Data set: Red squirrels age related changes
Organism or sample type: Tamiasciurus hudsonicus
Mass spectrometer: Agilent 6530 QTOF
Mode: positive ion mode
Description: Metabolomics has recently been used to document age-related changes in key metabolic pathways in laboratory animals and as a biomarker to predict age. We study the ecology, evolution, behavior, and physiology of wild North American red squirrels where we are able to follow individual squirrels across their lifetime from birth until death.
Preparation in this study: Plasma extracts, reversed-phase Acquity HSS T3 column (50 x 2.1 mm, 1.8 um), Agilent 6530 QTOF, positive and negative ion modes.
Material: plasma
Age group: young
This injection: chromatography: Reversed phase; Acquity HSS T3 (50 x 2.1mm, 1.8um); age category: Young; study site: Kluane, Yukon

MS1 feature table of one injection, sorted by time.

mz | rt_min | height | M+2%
309.176 | 3.32 | 4.2e3 | -
337.088 | 3.35 | 5.5e3 | -
332.137 | 3.35 | 3.2e3 | -
126.974 | 3.35 | 3.1e3 | -
129.536 | 3.38 | 8.9e3 | -
150.051 | 3.38 | 4.7e3 | -
258.069 | 3.39 | 3.5e3 | -
142.965 | 3.39 | 2.8e3 | -
435.177 | 3.40 | 5.5e3 | 10
216.066 | 3.41 | 1.7e4 | -
124.042 | 3.41 | 2.8e3 | -
194.087 | 3.42 | 9.3e3 | -
158.003 | 3.42 | 4.1e3 | -
384.115 | 3.44 | 4.8e3 | -
141.958 | 3.45 | 1.8e4 | -
200.037 | 3.45 | 2.9e3 | -
194.112 | 3.46 | 4.0e3 | -
182.984 | 3.47 | 4.6e3 | -
261.101 | 3.50 | 7.6e3 | -
194.117 | 3.51 | 3.6e3 | -
259.200 | 3.52 | 3.5e3 | -
279.132 | 3.52 | 2.8e3 | -
59.049 | 3.54 | 3.6e3 | -
146.117 | 3.55 | 1.7e4 | -
100.112 | 3.55 | 4.7e3 | -
129.055 | 3.56 | 8.0e3 | -
101.060 | 3.57 | 3.4e3 | -
147.067 | 3.57 | 2.9e3 | -
111.044 | 3.57 | 5.8e3 | -
485.090 | 3.59 | 3.6e3 | -
237.123 | 3.62 | 1.3e4 | -
667.197 | 3.62 | 8.7e3 | -
255.134 | 3.62 | 1.1e4 | -
277.117 | 3.62 | 8.3e3 | -
669.195 | 3.64 | 3.2e3 | -
280.116 | 3.66 | 2.9e3 | -
399.213 | 3.67 | 1.4e4 | 30
147.061 | 3.67 | 7.7e3 | -
195.123 | 3.67 | 5.8e3 | -
133.081 | 3.67 | 4.6e3 | -
651.223 | 3.67 | 3.1e3 | 93
280.120 | 3.67 | 2.7e3 | -
197.129 | 3.68 | 1.9e4 | -
413.179 | 3.68 | 1.4e4 | -
144.080 | 3.68 | 9.2e3 | -
130.066 | 3.68 | 8.9e3 | -
243.053 | 3.68 | 5.2e3 | -
170.060 | 3.68 | 3.5e3 | -
132.084 | 3.69 | 1.3e4 | -
431.170 | 3.69 | 6.4e3 | 51
143.071 | 3.69 | 5.4e3 | -
118.073 | 3.69 | 5.1e3 | -
145.079 | 3.69 | 3.2e3 | -
131.066 | 3.70 | 3.2e3 | -
528.112 | 3.72 | 3.5e3 | 42
382.181 | 3.72 | 3.9e3 | -
312.131 | 3.75 | 8.2e3 | -
384.116 | 3.76 | 7.7e3 | -
334.114 | 3.76 | 3.7e3 | -
485.359 | 3.77 | 3.8e3 | -
243.183 | 3.78 | 8.1e3 | -
199.060 | 3.78 | 2.8e3 | -
367.150 | 3.82 | 2.9e3 | 40
89.532 | 3.84 | 3.2e3 | -
324.021 | 3.87 | 6.4e3 | -
197.128 | 3.87 | 3.7e3 | -
59.050 | 3.90 | 6.5e3 | -
135.101 | 3.91 | 3.0e3 | -
594.229 | 3.92 | 1.2e4 | 9
188.127 | 3.92 | 1.7e4 | -
205.047 | 3.93 | 5.2e3 | -
131.523 | 3.93 | 2.9e3 | -
224.128 | 3.95 | 3.5e3 | -
558.243 | 3.95 | 3.2e3 | -
194.068 | 3.98 | 3.2e3 | -
127.039 | 3.99 | 3.0e3 | -
180.063 | 4.04 | 1.5e4 | -
83.050 | 4.04 | 1.2e4 | -
159.081 | 4.04 | 3.1e3 | -
258.170 | 4.05 | 9.7e3 | -
255.134 | 4.07 | 3.0e3 | -
268.154 | 4.08 | 6.2e3 | -
132.101 | 4.09 | 6.7e3 | -
382.022 | 4.09 | 4.2e3 | -
371.029 | 4.09 | 3.5e3 | -
183.529 | 4.10 | 1.1e4 | -
192.069 | 4.10 | 7.4e3 | -
343.061 | 4.10 | 6.3e3 | -
325.034 | 4.10 | 5.3e3 | -
141.018 | 4.10 | 3.4e3 | -
306.051 | 4.11 | 1.5e4 | -
159.029 | 4.11 | 1.1e4 | -
627.063 | 4.11 | 6.8e3 | 17
611.092 | 4.11 | 6.5e3 | 13
194.066 | 4.11 | 6.3e3 | -
251.051 | 4.11 | 6.1e3 | -
118.086 | 4.11 | 5.9e3 | -
449.085 | 4.11 | 4.3e3 | -
242.028 | 4.11 | 4.3e3 | -
340.996 | 4.11 | 4.2e3 | -
626.057 | 4.11 | 4.2e3 | -
595.124 | 4.11 | 3.4e3 | -
339.989 | 4.11 | 2.8e3 | -
280.122 | 4.11 | 2.7e3 | -
163.016 | 4.12 | 1.8e4 | -
597.105 | 4.12 | 4.4e3 | -
201.075 | 4.12 | 2.8e3 | -
115.076 | 4.16 | 3.0e3 | -
231.170 | 4.17 | 3.4e3 | -
214.051 | 4.19 | 6.0e3 | -
188.073 | 4.20 | 1.8e4 | -
60.081 | 4.20 | 1.4e4 | -
493.281 | 4.21 | 4.1e3 | -
269.126 | 4.21 | 2.9e3 | -
103.076 | 4.22 | 3.3e3 | -
165.112 | 4.23 | 1.4e4 | -
178.091 | 4.26 | 2.8e3 | -
126.975 | 4.27 | 3.4e3 | -
224.100 | 4.27 | 3.3e3 | -
139.073 | 4.31 | 9.0e3 | -
181.063 | 4.31 | 6.1e3 | -
521.336 | 4.32 | 8.1e3 | 39
246.169 | 4.32 | 5.0e3 | -
151.073 | 4.32 | 3.2e3 | -
224.094 | 4.34 | 8.2e3 | -
246.074 | 4.34 | 6.9e3 | -
293.064 | 4.36 | 1.1e4 | 6
288.107 | 4.36 | 3.0e3 | -
76.040 | 4.37 | 4.0e3 | -
277.119 | 4.37 | 3.5e3 | -
579.240 | 4.37 | 2.9e3 | -
182.079 | 4.38 | 9.1e3 | -
160.096 | 4.39 | 1.0e4 | -
122.058 | 4.39 | 2.8e3 | -
244.064 | 4.41 | 7.0e3 | -
211.058 | 4.43 | 6.9e3 | -
261.145 | 4.44 | 3.5e3 | -
300.218 | 4.46 | 6.2e3 | -
594.229 | 4.47 | 1.2e4 | 7
578.235 | 4.47 | 1.0e4 | 9
135.101 | 4.47 | 4.8e3 | -
251.072 | 4.47 | 2.8e3 | -
215.023 | 4.47 | 2.8e3 | -
157.083 | 4.47 | 1.5e4 | -
175.035 | 4.47 | 5.3e3 | -
210.045 | 4.48 | 7.3e3 | -
226.016 | 4.48 | 4.9e3 | -
267.043 | 4.48 | 4.0e3 | 16
146.064 | 4.48 | 3.1e3 | -
246.170 | 4.54 | 1.8e4 | -
225.124 | 4.57 | 1.4e4 | -
508.270 | 4.58 | 8.6e3 | -
183.112 | 4.58 | 4.2e3 | -
198.046 | 4.59 | 5.1e3 | -
311.129 | 4.59 | 4.2e3 | -
414.184 | 4.60 | 8.1e3 | 38
424.213 | 4.60 | 6.2e3 | -
97.037 | 4.61 | 3.3e3 | -
251.140 | 4.66 | 3.5e3 | -
248.119 | 4.68 | 7.4e3 | -
151.073 | 4.69 | 1.4e4 | -
181.095 | 4.70 | 3.4e3 | -
111.080 | 4.70 | 3.3e3 | -
129.091 | 4.70 | 3.0e3 | -
177.046 | 4.74 | 5.4e3 | -
213.122 | 4.74 | 3.5e3 | -
221.171 | 4.76 | 1.1e4 | -
183.101 | 4.76 | 2.9e3 | -
155.070 | 4.79 | 1.7e4 | -
201.055 | 4.85 | 3.0e3 | -
210.044 | 4.87 | 5.2e3 | -
175.035 | 4.87 | 2.7e3 | -
182.075 | 4.88 | 4.7e3 | -
226.017 | 4.88 | 4.4e3 | -
267.043 | 4.89 | 3.5e3 | -
242.061 | 4.89 | 3.1e3 | -
259.041 | 4.92 | 3.4e3 | -
403.088 | 4.92 | 9.3e3 | -
397.071 | 4.92 | 7.9e3 | 5
413.044 | 4.92 | 3.5e3 | -
334.087 | 4.92 | 3.0e3 | -
152.070 | 4.92 | 2.9e3 | -
576.129 | 4.93 | 1.2e4 | 10
155.013 | 4.93 | 9.4e3 | -
199.052 | 4.93 | 7.1e3 | -
224.030 | 4.93 | 6.3e3 | -
581.257 | 4.93 | 6.0e3 | 10
218.017 | 4.93 | 5.6e3 | -
293.045 | 4.93 | 4.1e3 | -
598.111 | 4.93 | 3.2e3 | -
196.040 | 4.93 | 2.8e3 | -
162.055 | 4.94 | 9.9e3 | -
383.088 | 4.94 | 4.7e3 | -
275.012 | 4.94 | 3.4e3 | -
239.149 | 4.96 | 9.8e3 | -
366.126 | 5.00 | 3.7e3 | -
183.099 | 5.01 | 3.6e3 | -
199.059 | 5.02 | 7.5e3 | -
138.055 | 5.02 | 7.5e3 | -
578.236 | 5.06 | 6.2e3 | 10
190.050 | 5.07 | 7.5e3 | -
174.055 | 5.07 | 7.1e3 | -
110.009 | 5.11 | 2.9e3 | -
126.977 | 5.13 | 3.2e3 | -
265.155 | 5.14 | 2.9e3 | -
172.977 | 5.15 | 8.2e3 | -
126.975 | 5.19 | 3.6e3 | -
231.121 | 5.21 | 3.7e3 | -
84.960 | 5.25 | 9.8e3 | -
97.970 | 5.25 | 3.2e3 | -
175.073 | 5.26 | 3.8e3 | -
259.087 | 5.27 | 7.9e3 | -
192.106 | 5.27 | 6.5e3 | -
116.029 | 5.30 | 3.1e3 | -
142.965 | 5.32 | 3.0e3 | -
126.977 | 5.34 | 3.7e3 | -
182.993 | 5.39 | 4.0e3 | -
126.984 | 5.41 | 3.2e3 | -
274.085 | 5.47 | 3.7e3 | -
273.078 | 5.47 | 3.2e3 | -
93.055 | 5.47 | 1.1e4 | -
206.058 | 5.48 | 1.8e4 | 8
138.063 | 5.49 | 1.7e4 | -
120.054 | 5.49 | 1.7e4 | -
585.383 | 5.49 | 5.0e3 | -
293.201 | 5.50 | 6.0e3 | -
622.267 | 5.54 | 5.4e3 | -
230.148 | 5.55 | 5.0e3 | -
142.971 | 5.58 | 3.0e3 | -
126.985 | 5.61 | 3.1e3 | -
179.040 | 5.61 | 2.9e3 | -
116.036 | 5.62 | 2.7e3 | -
432.219 | 5.64 | 8.5e3 | 7
155.074 | 5.65 | 1.2e4 | -
115.080 | 5.66 | 8.5e3 | -
69.075 | 5.66 | 5.2e3 | -
97.069 | 5.66 | 3.0e3 | -
134.049 | 5.66 | 2.8e3 | -
61.012 | 5.67 | 5.5e3 | -
217.047 | 5.67 | 3.4e3 | -
455.157 | 5.68 | 3.0e3 | -
132.110 | 5.69 | 3.8e3 | -
169.051 | 5.71 | 7.9e3 | -
386.211 | 5.72 | 1.8e4 | 4
115.043 | 5.72 | 3.1e3 | -
272.109 | 5.73 | 9.3e3 | -
323.078 | 5.78 | 1.2e4 | -
76.042 | 5.78 | 1.1e4 | -
413.145 | 5.78 | 3.1e3 | -
274.073 | 5.85 | 7.8e3 | -
608.246 | 5.85 | 5.5e3 | 9
252.089 | 5.86 | 1.6e4 | -
158.005 | 5.86 | 4.1e3 | -
134.045 | 5.86 | 3.6e3 | -
256.118 | 5.86 | 2.8e3 | -
143.072 | 5.87 | 3.2e3 | -
125.061 | 5.87 | 3.1e3 | -
183.065 | 5.88 | 1.3e4 | -
384.775 | 5.92 | 5.2e3 | -
256.853 | 5.92 | 4.4e3 | -
384.773 | 5.93 | 4.8e3 | -
118.088 | 5.93 | 4.2e3 | -
334.142 | 5.93 | 3.0e3 | -
159.001 | 5.93 | 2.7e3 | -
241.143 | 5.97 | 3.2e3 | -
194.081 | 6.11 | 3.7e3 | -
172.098 | 6.12 | 6.6e3 | -
194.115 | 6.12 | 3.0e3 | -
283.177 | 6.13 | 1.4e4 | -
300.203 | 6.13 | 7.7e3 | -
161.066 | 6.13 | 3.8e3 | -
211.145 | 6.16 | 3.9e3 | -
195.081 | 6.18 | 3.5e3 | -
432.214 | 6.21 | 4.5e3 | -
300.200 | 6.28 | 5.6e3 | -
126.978 | 6.34 | 4.0e3 | -
252.136 | 6.38 | 6.4e3 | -
260.186 | 6.38 | 4.5e3 | -
137.061 | 6.43 | 3.1e3 | -
233.092 | 6.44 | 7.1e3 | -
203.140 | 6.44 | 5.4e3 | -
255.078 | 6.44 | 3.1e3 | -
188.075 | 6.49 | 3.2e3 | -
385.127 | 6.50 | 6.9e3 | -
380.172 | 6.50 | 4.1e3 | -
115.130 | 6.50 | 3.3e3 | -
275.148 | 6.51 | 8.9e3 | -
317.140 | 6.51 | 3.2e3 | -
171.100 | 6.52 | 4.8e3 | -
253.163 | 6.52 | 3.1e3 | -
209.081 | 6.56 | 5.1e3 | -
239.140 | 6.58 | 6.3e3 | -
167.069 | 6.58 | 3.9e3 | -
233.093 | 6.60 | 1.5e4 | -
158.044 | 6.60 | 4.9e3 | -
174.055 | 6.62 | 3.6e3 | -
202.144 | 6.65 | 3.3e3 | -
107.050 | 6.67 | 1.5e4 | -
189.053 | 6.67 | 1.3e4 | -
149.060 | 6.67 | 7.9e3 | -
131.050 | 6.67 | 4.9e3 | -
416.229 | 6.68 | 1.5e4 | 7
179.065 | 6.68 | 4.2e3 | -
417.230 | 6.68 | 4.1e3 | -
246.170 | 6.69 | 2.7e3 | -
369.132 | 6.73 | 9.8e3 | -
364.176 | 6.74 | 6.3e3 | -
311.130 | 6.74 | 3.7e3 | -
283.136 | 6.74 | 3.4e3 | -
329.140 | 6.75 | 6.8e3 | -
139.112 | 6.79 | 1.8e4 | -
83.050 | 6.79 | 3.7e3 | -
371.240 | 6.79 | 3.3e3 | -
635.368 | 6.82 | 3.8e3 | 37
243.134 | 6.82 | 3.3e3 | -
599.391 | 6.83 | 7.4e3 | 12
307.081 | 6.84 | 4.9e3 | -
275.108 | 6.86 | 2.8e3 | -
183.064 | 6.91 | 4.6e3 | -
225.078 | 6.91 | 3.5e3 | -
276.127 | 6.93 | 3.8e3 | -
173.107 | 6.95 | 4.0e3 | -
255.128 | 6.97 | 8.0e3 | -
196.095 | 6.98 | 1.0e4 | -
128.108 | 6.98 | 5.7e3 | -
174.113 | 6.98 | 8.3e3 | -
182.986 | 6.98 | 4.9e3 | -
156.103 | 6.98 | 3.4e3 | -
446.229 | 7.00 | 7.0e3 | -
162.056 | 7.03 | 3.5e3 | -
116.029 | 7.09 | 3.0e3 | -
183.080 | 7.15 | 3.1e3 | -
327.202 | 7.16 | 1.7e4 | -
344.229 | 7.16 | 1.5e4 | -
379.211 | 7.18 | 3.2e3 | -
297.139 | 7.18 | 8.7e3 | -
189.053 | 7.23 | 3.6e3 | -
182.985 | 7.26 | 5.0e3 | -
152.071 | 7.33 | 3.7e3 | -
156.102 | 7.33 | 1.5e4 | -
127.046 | 7.33 | 3.8e3 | -
132.102 | 7.34 | 1.3e4 | -
86.097 | 7.34 | 6.7e3 | -
278.186 | 7.37 | 5.7e3 | -
181.082 | 7.38 | 2.9e3 | -
167.014 | 7.38 | 2.9e3 | -
215.126 | 7.43 | 6.9e3 | -
242.176 | 7.46 | 8.4e3 | -
257.129 | 7.48 | 5.7e3 | -
329.140 | 7.55 | 1.6e4 | 5
311.130 | 7.56 | 7.6e3 | -
182.565 | 7.56 | 3.8e3 | -
207.088 | 7.56 | 3.7e3 | -
203.073 | 7.56 | 2.8e3 | -
228.064 | 7.57 | 1.6e4 | -
143.034 | 7.58 | 2.7e3 | -
181.084 | 7.63 | 5.4e3 | -
249.111 | 7.64 | 4.0e3 | -
167.070 | 7.68 | 5.0e3 | -
241.107 | 7.68 | 4.5e3 | -
183.100 | 7.68 | 3.5e3 | -
922.010 | 7.68 | 1.1e4 | -
379.212 | 7.72 | 3.5e3 | -
84.961 | 7.73 | 1.4e4 | -
215.125 | 7.74 | 4.1e3 | -
377.147 | 7.75 | 1.1e4 | -
110.010 | 7.76 | 3.6e3 | -
158.999 | 7.79 | 3.3e3 | -
134.040 | 7.79 | 2.7e3 | -
181.086 | 7.80 | 3.7e3 | -
147.058 | 7.81 | 1.8e4 | -
172.978 | 7.81 | 8.4e3 | -
142.966 | 7.81 | 3.2e3 | -
167.014 | 7.83 | 3.2e3 | -
198.127 | 7.84 | 3.3e3 | -
162.091 | 7.88 | 9.2e3 | -
210.110 | 7.88 | 8.3e3 | -
170.117 | 7.88 | 6.0e3 | -
188.128 | 7.88 | 4.0e3 | -
166.086 | 7.88 | 1.1e4 | -
190.087 | 7.88 | 5.4e3 | -
126.978 | 7.88 | 4.1e3 | -
120.080 | 7.88 | 4.0e3 | -
199.097 | 7.89 | 3.4e3 | -
123.526 | 7.89 | 3.2e3 | -
239.090 | 7.90 | 7.9e3 | -
174.112 | 7.91 | 7.0e3 | -
196.094 | 7.91 | 5.3e3 | -
76.040 | 7.92 | 3.2e3 | -
178.085 | 7.94 | 5.6e3 | -
314.117 | 8.01 | 1.1e4 | -
188.531 | 8.01 | 5.6e3 | -
615.164 | 8.01 | 3.5e3 | 9
168.018 | 8.01 | 3.2e3 | -
381.043 | 8.01 | 3.0e3 | -
279.080 | 8.02 | 3.5e3 | -
167.006 | 8.02 | 3.3e3 | -
84.954 | 8.04 | 1.3e4 | -
182.978 | 8.04 | 4.8e3 | -
116.022 | 8.04 | 3.1e3 | -
